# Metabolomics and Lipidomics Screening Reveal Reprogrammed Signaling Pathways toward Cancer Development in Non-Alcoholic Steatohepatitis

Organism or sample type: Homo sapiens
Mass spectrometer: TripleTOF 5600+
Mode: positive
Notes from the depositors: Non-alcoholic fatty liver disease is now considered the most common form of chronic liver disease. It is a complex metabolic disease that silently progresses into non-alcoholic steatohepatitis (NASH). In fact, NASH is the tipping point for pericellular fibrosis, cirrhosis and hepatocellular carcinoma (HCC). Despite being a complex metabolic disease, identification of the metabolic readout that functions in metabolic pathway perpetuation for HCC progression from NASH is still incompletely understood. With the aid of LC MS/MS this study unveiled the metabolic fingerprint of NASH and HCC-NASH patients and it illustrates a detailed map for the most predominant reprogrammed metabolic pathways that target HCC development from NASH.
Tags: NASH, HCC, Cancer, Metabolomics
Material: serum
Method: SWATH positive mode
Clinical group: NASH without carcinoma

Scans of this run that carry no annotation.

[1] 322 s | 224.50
- TALL, > 30 %: 85.0280	91.0540	119.0492	136.0762	142.0868	149.0242	159.0650	165.0556	205.1610	218.1400
- MEDIUM, 5–30 %: 58.0652	70.0650	77.0387	93.0700	111.1171	121.0636	123.0450	130.0635	137.0707	159.1127	163.0410	177.0560	203.0374	215.0896	217.1092	219.1761	220.1824	222.1104

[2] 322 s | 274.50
- TALL, > 30 %: 136.0600	137.0442	149.0217
- MEDIUM, 5–30 %: 138.0463	150.0242	152.0549	159.0268	258.1312	268.1024
- SHORT, ≤ 5 %: 85.0280	119.0336	121.0270	127.0460	139.0463	153.0566	161.0744	175.1145	205.0850	223.1079	230.1377	254.1580	257.1143	262.1621	267.1624	269.1108

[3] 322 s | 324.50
- TALL, > 30 %: 152.0697	307.0424
- MEDIUM, 5–30 %: 110.0607	153.0734	159.0280	159.1106	174.0470	174.9994	291.0745	308.0486	309.0453	310.1709	316.1334	319.1430
- SHORT, ≤ 5 %: 137.0435	191.0811	192.9718	197.9275	267.1749	295.1352	297.2051	300.1534	301.1394	306.0822	306.2119	307.2511	310.1321	322.0546

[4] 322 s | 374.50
- TALL, > 30 %: 149.0232	266.9999	355.0687	357.0648	366.0573	371.0995	371.2400
- MEDIUM, 5–30 %: 73.0451	136.0666	167.0311	199.9227	221.0853	250.9700	267.9988	268.9939	281.0498	293.0597	351.0923	351.1972	351.9299	352.1863	353.1435	353.9355	356.0707	365.1605	369.1231	372.0966	372.2430

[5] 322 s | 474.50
- TALL, > 30 %: 147.0636	207.0301	221.0829	281.0497	341.0164	369.1246	429.0881	445.1208	458.2714
- MEDIUM, 5–30 %: 73.0457	148.0637	149.0427	223.0874	282.0515	295.1076	296.0984	324.9876	342.0138	343.0147	371.1182	430.0941	431.0775	446.1244	447.1203	454.2369	459.1784	459.2764	462.1577

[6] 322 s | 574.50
- TALL, > 30 %: 291.0739	307.0461
- MEDIUM, 5–30 %: 159.0280	221.0868	292.0723	306.0889	308.0476	309.0433	388.0471	556.2789	559.1555	560.3345
- SHORT, ≤ 5 %: 161.0202	175.1160	223.0867	225.0176	295.1035	318.1083	322.0585	354.1857	356.0728	371.1199	404.0199	445.2641	551.2378	553.2164	557.3135	561.3195

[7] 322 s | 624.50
- TALL, > 30 %: 355.0691	610.1841	611.1854	612.1795
- MEDIUM, 5–30 %: 147.0643	207.0364	221.0829	223.0910	266.9946	281.0494	282.0468	284.0536	295.1118	329.0620	344.0256	356.0704	357.0694	370.1236	388.0398	400.9811	402.9827	415.0425	609.2225	612.2606	613.1910	613.2761	615.1735	618.2642

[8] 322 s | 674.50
- TALL, > 30 %: 221.0835	341.0200	355.0718	356.0682	388.0516	404.0150	429.0913	430.0899	651.1920	652.2581	655.2728	655.7623	657.2269	657.6334	659.2394	662.3316	664.3066	667.2887	670.2135
- MEDIUM, 5–30 %: 281.0559	295.1059	307.0476	372.0714	654.3065	656.2133	668.3201	671.3318	672.3275

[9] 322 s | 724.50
- TALL, > 30 %: 307.0406	404.0109	640.2148	702.0380	707.2921	708.3406	716.3359	722.3208
- MEDIUM, 5–30 %: 308.0387	322.0497	344.9949	372.0592	603.0892	667.3238	676.6773	690.1264	699.3577	701.2001	704.6035	705.1359	706.9896	710.6705	712.0641	716.5868	716.8543	717.1060	717.1984	717.3384

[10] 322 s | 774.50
- TALL, > 30 %: 404.0150	429.0826	503.1027	758.2186	759.2042	759.3121	760.2148	761.2177	765.3245	765.6593	765.9869	771.8130	772.3069
- MEDIUM, 5–30 %: 281.0479	282.0507	307.0490	342.0112	345.0002	742.6230	749.5973	750.7422	756.6974	758.2676	758.9678	760.2678	763.9715	764.7211	765.1117

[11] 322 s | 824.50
- TALL, > 30 %: 307.0438	779.3217	790.9673	805.3635	816.3718	820.3521	821.3312
- MEDIUM, 5–30 %: 192.9681	346.9920	355.0690	388.0335	775.1680	780.7614	803.7360	806.5009	809.3348	810.2350	813.9777	815.1627	815.2433	817.2733	817.6160	819.2805	821.2409	821.8696	822.0396	822.3231	822.3671

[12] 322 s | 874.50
- TALL, > 30 %: 307.0444	849.4000	850.7688	852.2523	856.0683	856.2914	860.2839	864.3355	866.0303	871.0329	871.3831	872.4589	872.8270
- MEDIUM, 5–30 %: 112.9032	308.0469	309.0408	322.0515	345.0107	402.1861	404.0245	447.1697	516.7000	809.9134	855.3098	862.1116	866.3420	870.3620	872.8649

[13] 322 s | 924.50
- TALL, > 30 %: 307.0425	901.1080	901.4444	905.0903	906.7183	908.4329	910.2342	910.9033	913.9089	914.7988	922.0226
- MEDIUM, 5–30 %: 308.0454	388.0537	574.1364	769.0308	792.6443	867.7184	900.5077	900.7450	901.7559	902.8604	906.8246	908.2711	913.3472	913.4151	915.3945	921.3199	922.7611

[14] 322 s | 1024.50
- TALL, > 30 %: 307.0465	1005.4916	1010.8445	1012.7986	1014.4448	1018.4615
- MEDIUM, 5–30 %: 308.0471	309.0508	322.0606	836.4193	882.2849	948.0924	982.7734	1001.4088	1001.9785	1002.0947	1002.7564	1006.4730	1008.7668	1008.7937	1009.0926	1009.7833	1010.4271	1011.5092	1011.8304	1014.9570	1016.4648	1019.8083

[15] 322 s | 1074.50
- TALL, > 30 %: 307.0447	308.0400	1054.6278	1058.3551
- MEDIUM, 5–30 %: 225.0158	240.9948	309.0458	322.0472	325.1134	800.3644	975.7776	1037.1268	1052.5421	1055.4764	1057.0002	1057.7258	1058.4424	1059.3339	1061.5045
- SHORT, ≤ 5 %: 112.8944

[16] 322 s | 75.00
- TALL, > 30 %: 59.0504
- MEDIUM, 5–30 %: 53.0022	57.0581	60.0453	61.0290	69.0466	70.0673
- SHORT, ≤ 5 %: 51.0223	53.0389	55.0523	57.0389	58.0652	61.0085	69.0302	72.0462

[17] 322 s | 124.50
- TALL, > 30 %: 58.0659	59.0503	86.0968	110.0358	118.0879	119.0370	121.0361
- MEDIUM, 5–30 %: 55.0216	55.0541	59.0727	65.0380	69.0695	70.0658	72.0811	73.0651	77.0386	79.0542	86.0617	88.0774	89.0608	91.0550	93.0421	93.0677	94.0410	114.0914	116.0720	117.0689	119.0869

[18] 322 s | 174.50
- TALL, > 30 %: 55.0539	72.0798	135.0436	136.0399	153.0651	159.1121
- MEDIUM, 5–30 %: 56.0490	59.0485	89.0581	103.0379	107.0500	108.0450	113.1064	118.0846	119.0695	133.0304	136.0739	142.0870	146.0642	149.0234	151.0956	154.0680	160.1136	162.1117	163.0404	165.0579	169.0360	171.1118

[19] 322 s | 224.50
- TALL, > 30 %: 85.0267	91.0526	119.0482	123.0423	136.0735	142.0842	149.0213	159.0625	165.0533	205.1572	218.1376
- MEDIUM, 5–30 %: 70.0638	77.0373	93.0678	129.0677	130.0651	145.1008	160.0853	161.0940	175.0829	177.1018	203.0421	206.1633	209.0359	219.1410	219.1740	220.1788	222.1115

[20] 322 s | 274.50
- TALL, > 30 %: 137.0448	149.0228
- MEDIUM, 5–30 %: 136.0611	138.0475	150.0250	152.0567	159.0260	258.1299	268.1052
- SHORT, ≤ 5 %: 168.1151	169.0591	182.0812	205.0888	223.1055	230.1374	260.1623	262.1643	269.1106

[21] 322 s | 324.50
- TALL, > 30 %: 152.0721	307.0464
- MEDIUM, 5–30 %: 110.0608	153.0738	159.0287	159.1143	174.0527	175.0027	291.0766	306.0907	308.0474	309.0448	316.1429	322.0619
- SHORT, ≤ 5 %: 137.0462	151.0905	173.0821	176.9947	187.0572	192.0384	197.9274	243.1660	292.1265	300.1678	301.1323	311.1345	321.1081	321.1985

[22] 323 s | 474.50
- TALL, > 30 %: 147.0634	221.0835	281.0482	295.1042	341.0162	342.0160	369.1226	429.0886	430.0933	445.1187	446.1200	458.2688
- MEDIUM, 5–30 %: 73.0449	207.0329	222.0838	291.0683	324.9810	343.0142	370.1206	371.1232	431.0816	447.1183	448.1135	459.1667	459.2765	460.1689	461.1763	462.1479

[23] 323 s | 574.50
- TALL, > 30 %: 291.0648	307.0432
- MEDIUM, 5–30 %: 159.0271	292.0749	306.0864	308.0483	309.0412	322.0545	323.0588	355.0726	388.0237	552.2219	556.2853	557.0910	559.1563	568.2468
- SHORT, ≤ 5 %: 175.0013	221.0837	225.0096	293.0807	313.0683	370.1257	445.2589	447.2086	554.2931	557.2925	560.1654	565.1046

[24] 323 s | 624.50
- TALL, > 30 %: 355.0716	610.1857	611.1843	612.1869
- MEDIUM, 5–30 %: 221.0820	281.0523	350.0848	356.0687	357.0686	486.9249	594.1453	601.1418	601.2803	613.1772	614.1754	614.2645	618.2636	619.0848
- SHORT, ≤ 5 %: 329.0300	400.9901	489.0775	605.0837	605.2449	610.2841	613.5656	616.0447	619.8580	621.3040

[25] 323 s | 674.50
- TALL, > 30 %: 207.0299	221.0865	281.0447	341.0172	342.0146	355.0705	372.0726	388.0398	429.0894	430.0933	431.0842	640.2648	649.0783	655.2657	656.2335	657.4037	658.1844
- MEDIUM, 5–30 %: 112.8966	222.0922	307.0503	404.0164	650.2050	655.7938	659.2770	660.9077	669.3062	670.7977	671.3098

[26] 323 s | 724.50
- TALL, > 30 %: 225.0114	307.0530	345.0211	388.0398	404.0135	657.1953	679.3143	702.2358	703.2562	704.3073	705.3121	705.4209	706.1525	708.3587	709.0300	710.3618	710.6150	710.8545	711.3408	711.6712	714.3367	716.1030	716.5869	716.8392	718.9695	721.8350	722.3256	722.6196

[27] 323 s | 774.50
- TALL, > 30 %: 307.0440	758.2374	759.2106	760.2247	772.3148
- MEDIUM, 5–30 %: 281.0558	309.0508	404.0217	415.0558	503.1027	623.8093	640.2327	695.9819	752.0352	753.0308	755.3733	757.8361	758.6135	758.6916	759.2908	763.1520	765.3149	766.0087	767.7468	768.3770	771.8040	772.6223	772.8399

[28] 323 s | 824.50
- TALL, > 30 %: 307.0464	355.0670	588.7516	672.1915	709.1052	800.8079	802.1433	805.3622	807.3273	808.3759	808.7117	810.9024	811.5907	816.6830	818.3390	819.3790	821.3353	822.7281
- MEDIUM, 5–30 %: 112.8968	225.0099	345.0039	404.0472	537.7960	656.5003	771.9904	802.2673	806.3387	820.8901

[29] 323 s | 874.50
- TALL, > 30 %: 872.8405
- MEDIUM, 5–30 %: 307.0385	308.0486	402.1730	404.0161	692.4247	816.0177	817.1638	851.4938	851.9619	852.4979	852.5968	853.7766	855.8934	856.4172	857.3621	859.4143	860.3805	864.6425	865.8474	868.4590	869.3013	870.7912	871.2705	871.4581	871.9960	872.2504

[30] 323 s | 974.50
- TALL, > 30 %: 344.9921	954.4544	954.7875	955.1266	962.4451	963.1223	967.4609	968.1187	968.4718	968.8126
- MEDIUM, 5–30 %: 307.0391	656.2253	928.8926	953.9543	955.4237	955.4611	958.7679	960.1256	962.7645	964.1298	965.2585	967.1022	967.7927	968.7590	969.1247	969.2905	969.7800	970.4211

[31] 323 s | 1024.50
- TALL, > 30 %: 307.0466	404.0302	896.4270	1001.4326	1004.8190	1009.9109	1010.8445	1012.4717	1016.0827
- MEDIUM, 5–30 %: 112.9007	225.0235	240.9948	274.1029	291.0726	308.0337	322.0480	345.0095	764.5806	880.2516	967.1066	1003.8007	1004.5195	1005.4548	1005.8355	1010.4001	1011.8281	1013.1042	1022.4483

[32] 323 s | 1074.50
- TALL, > 30 %: 307.0439	974.5963	1058.8237
- MEDIUM, 5–30 %: 112.8997	308.0410	309.0508	322.0624	388.0287	536.5816	954.4080	965.6403	1000.7629	1003.6734	1009.6057	1018.5731	1027.4307	1036.6539	1048.5416	1054.7609	1056.7247	1059.4213	1060.5431	1061.1503	1061.7096	1064.5157	1065.6818	1069.6918	1072.4186

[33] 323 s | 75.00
- TALL, > 30 %: 53.0024	59.0494
- MEDIUM, 5–30 %: 53.0401	54.0046	56.0476	57.0611	61.0288	65.0392	69.0446	72.0799
- SHORT, ≤ 5 %: 51.0213	55.0536	60.0470	60.9896	70.0655	72.0428

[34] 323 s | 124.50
- TALL, > 30 %: 58.0663	59.0508	77.0383	86.0967	110.0360	118.0873	119.0357
- MEDIUM, 5–30 %: 55.0267	55.0552	56.0500	59.0738	65.0390	69.0714	70.0649	72.0810	73.0651	78.0363	80.0509	82.0441	84.0432	86.0639	89.0594	91.0553	92.0507	93.0470	94.0429	119.0914	121.0323

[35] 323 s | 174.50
- TALL, > 30 %: 55.0540	72.0800	113.1059	135.0432	136.0390	153.0657	159.1119
- MEDIUM, 5–30 %: 56.0494	59.0511	77.0386	78.0346	89.0583	91.0533	92.0486	101.0581	104.0498	107.0491	108.0435	110.0593	119.0505	133.0288	142.0848	147.0582	149.0235	151.0981	154.0696	160.1129	171.1134

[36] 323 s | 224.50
- TALL, > 30 %: 85.0274	119.0483	123.0444	130.0688	136.0747	149.0234	159.0674	165.0562	205.1592	218.1392	219.1718
- MEDIUM, 5–30 %: 70.0650	77.0385	91.0526	93.0686	105.0688	107.0462	121.0650	129.0702	137.0826	142.0852	147.0443	160.0954	163.0367	177.0555	214.0917	220.1823	222.1128

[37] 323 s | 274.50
- TALL, > 30 %: 137.0458	149.0237
- MEDIUM, 5–30 %: 136.0621	138.0484	150.0263	152.0569	159.0283	205.0862	258.1256	268.1054
- SHORT, ≤ 5 %: 119.0365	121.0271	175.1145	193.0861	223.1032	230.1398	255.1760	262.1657	269.1089

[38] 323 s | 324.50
- TALL, > 30 %: 152.0714	307.0454
- MEDIUM, 5–30 %: 110.0617	153.0751	159.0294	159.1125	174.0573	174.9988	306.1816	309.0456	316.1391	319.1359	322.0580
- SHORT, ≤ 5 %: 136.0740	137.0480	161.0193	173.0855	176.9999	197.9277	207.0518	272.1702	301.1486	301.2205	305.0671	308.0500	320.1685	321.1165	322.1846

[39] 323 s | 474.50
- TALL, > 30 %: 207.0322	221.0825	341.0154	369.1221	429.0886	430.0927	445.1211	446.1165	447.1162	458.2712
- MEDIUM, 5–30 %: 73.0451	147.0654	149.0468	187.0602	223.0927	281.0515	283.0558	295.1014	296.1052	342.0172	343.0181	355.0746	370.1252	371.1273	431.0870	459.1704	459.2729	462.1467

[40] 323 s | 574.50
- TALL, > 30 %: 291.0697	307.0452
- MEDIUM, 5–30 %: 112.8940	159.0255	174.9989	176.9963	207.0283	226.0522	268.1040	281.0421	293.0799	306.0837	308.0518	309.0446	320.7206	322.0533	329.0245	354.1038	388.0338	404.0170	534.1732	552.2040	554.2886	556.2960	557.2779	559.1573	560.1722	568.1604

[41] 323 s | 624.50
- TALL, > 30 %: 355.0686	610.1813	611.1791	612.1741
- MEDIUM, 5–30 %: 221.0818	281.0462	296.0744	356.0704	357.0646	417.0375	595.2489	601.2981	612.2462	612.2949	613.1774	614.1788	618.2651	619.2571
- SHORT, ≤ 5 %: 222.0903	267.0027	284.0412	350.0750	388.0398	400.9936	578.1411	609.1632	616.7991	619.6080

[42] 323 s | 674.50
- TALL, > 30 %: 307.0283	341.0131	342.0123	355.0594	404.0210	429.0913	430.0925	666.2795	667.3148
- MEDIUM, 5–30 %: 112.8917	207.0255	281.0538	295.0956	329.0312	372.0642	431.0804	463.9459	534.9764	551.8243	654.2440	655.2962	656.2053	658.2771	664.2556	665.2892	665.9779	670.1536	670.3020

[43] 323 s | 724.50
- TALL, > 30 %: 307.0394	388.0352	705.2992	708.0196	708.1498	708.3051	708.6832	709.6760	710.0085	710.3608	711.0089	711.6530	713.5975	716.0844	716.3381	716.5882	716.8424	717.0943	722.1002
- MEDIUM, 5–30 %: 112.8935	692.7699	702.0038	704.3068	710.7112	717.3416	720.2757	720.9489	722.8555

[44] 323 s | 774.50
- TALL, > 30 %: 281.0521	307.0504	672.2098	750.6716	758.2613	758.6506	759.2354	759.3096	760.2249	765.3328	766.0089	772.3304	772.7944
- MEDIUM, 5–30 %: 192.9643	429.0870	598.1397	709.1950	752.3444	758.2094	759.1866	760.6878	761.1224	762.2505	763.2112	769.3553	769.6217	771.8093	772.6705

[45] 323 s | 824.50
- TALL, > 30 %: 192.9655	281.0598	307.0470	308.0624	345.0212	388.0302	651.1556	804.8389	810.6340	810.8844	811.1448	813.3647	815.2364	815.3354	816.8483
- MEDIUM, 5–30 %: 112.8972	197.0717	219.0537	274.0960	355.0797	356.0650	406.0082	552.5975	572.9625	586.8648	712.4254	787.2377	822.6707

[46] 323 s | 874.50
- TALL, > 30 %: 872.8395
- MEDIUM, 5–30 %: 112.8958	197.0617	204.0867	261.0635	307.0407	309.0430	389.0224	402.1940	692.4280	773.2970	800.5276	852.3487	855.3652	856.6916	859.2231	859.6951	860.5980	863.8325	864.7325	870.5363
- SHORT, ≤ 5 %: 114.8929	194.9640	291.0630	322.0447	519.1937

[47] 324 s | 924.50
- TALL, > 30 %: 307.0490	900.7517	901.0910	901.3207	902.5846	902.8010	906.2376	907.2151	909.9479	913.8244	918.3595	921.8035	921.9817
- MEDIUM, 5–30 %: 240.9864	388.0425	430.0694	866.6697	882.2925	896.9041	901.4267	904.3080	906.3178	909.2579	910.3101	911.4566	914.2983	915.3448	922.7728

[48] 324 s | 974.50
- TALL, > 30 %: 307.0453	954.4475	954.7892	955.1345	955.4637	962.7857	967.3247	968.1248	968.7993	969.1331
- MEDIUM, 5–30 %: 824.3972	923.7401	949.5184	955.7733	960.1485	961.5756	961.6701	962.1187	962.4504	963.1396	963.6837	967.1032	967.7737	968.1622	968.4377	968.8807	969.4391	970.4462

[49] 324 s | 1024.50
- TALL, > 30 %: 307.0481	308.0486	933.8308	1001.8121	1005.8121	1009.8740	1010.4216	1010.7448	1011.4974	1011.8586	1014.7537	1015.4105
- MEDIUM, 5–30 %: 112.8950	114.8927	309.0508	366.0552	390.0091	804.6484	829.8151	980.2639	997.2447	1002.0490	1003.0778	1003.3861	1005.1315	1006.3362	1009.7528	1012.4921

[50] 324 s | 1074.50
- TALL, > 30 %: 307.0466	1053.2285
- MEDIUM, 5–30 %: 112.8936	197.0609	322.0497	344.9949	404.0187	780.6226	910.8342	931.7389	978.7567	995.0829	1032.6646	1044.5887	1045.9037	1049.6887	1051.4968	1052.5045	1054.4342	1064.2567	1064.4226	1064.5040	1067.7887	1072.5841
- SHORT, ≤ 5 %: 309.0334

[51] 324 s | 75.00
- TALL, > 30 %: 59.0499
- MEDIUM, 5–30 %: 53.0010	53.0358	55.0547	56.0476	58.0634	60.0431	61.0404	69.0441	70.0627
- SHORT, ≤ 5 %: 51.0213	54.0040	60.0793	61.0089	61.0256	65.0363	67.0466	68.0507
